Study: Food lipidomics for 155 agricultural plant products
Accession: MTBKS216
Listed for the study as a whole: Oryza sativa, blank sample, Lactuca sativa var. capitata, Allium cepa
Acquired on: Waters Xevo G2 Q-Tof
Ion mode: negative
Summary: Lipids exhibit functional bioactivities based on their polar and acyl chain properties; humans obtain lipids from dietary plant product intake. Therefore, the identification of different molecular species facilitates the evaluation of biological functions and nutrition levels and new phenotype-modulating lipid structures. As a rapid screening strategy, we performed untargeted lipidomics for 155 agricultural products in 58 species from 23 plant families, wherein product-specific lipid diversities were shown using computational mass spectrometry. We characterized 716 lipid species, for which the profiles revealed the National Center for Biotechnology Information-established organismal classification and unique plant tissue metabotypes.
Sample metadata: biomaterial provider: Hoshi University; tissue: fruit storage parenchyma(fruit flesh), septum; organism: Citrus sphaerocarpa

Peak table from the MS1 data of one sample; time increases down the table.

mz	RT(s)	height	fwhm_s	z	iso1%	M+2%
144.879	543	3.8e2	2	-	-	-
133.014	544	3.5e2	3	-	-	-
219.842	544	1.9e2	2	-	-	-
324.714	544	3.3e2	3	-	-	-
121.037	544	1.7e2	2	-	-	-
739.458	544	1.4e2	3	-	-	-
182.837	544	1.4e2	2	-	-	-
693.451	545	3.2e2	2	-	-	-
672.476	545	3.7e2	2	-	-	-
115.002	545	2.7e2	3	-	-	-
124.049	545	2.1e2	4	-	-	-
192.020	545	1.7e2	2	-	-	-
162.892	545	2.4e2	2	-	-	-
187.941	545	1.4e2	4	-	-	-
134.036	545	1.0e2	4	-	-	-
696.469	546	3.1e2	2	-	-	-
485.280	546	2.0e2	1	-	-	-
127.050	546	3.7e2	2	-	-	-
318.720	546	2.4e2	3	-	-	-
297.986	546	1.4e2	2	-	-	-
106.040	546	1.2e2	4	-	-	-
698.488	546	4.1e2	2	-	-	-
322.712	546	3.8e2	2	-	-	-
136.053	546	2.1e2	2	-	-	-
221.840	546	1.0e2	2	-	-	-
319.227	547	1.1e2	3	-	-	-
159.975	547	2.6e2	3	-	-	-
672.464	548	3.3e2	2	-	-	-
115.009	548	2.2e2	2	-	-	-
119.023	548	1.8e2	2	-	-	-
195.812	548	1.5e2	4	-	-	-
322.708	548	4.5e2	3	-	-	-
121.043	548	1.2e2	3	-	-	-
221.846	548	1.1e2	3	-	-	-
110.039	549	2.6e2	2	-	-	-
142.882	549	2.2e2	4	-	-	-
130.038	549	1.2e2	2	-	-	-
320.712	549	3.7e2	4	-	-	-
134.036	549	1.5e2	4	-	-	-
698.496	549	1.2e2	2	-	-	-
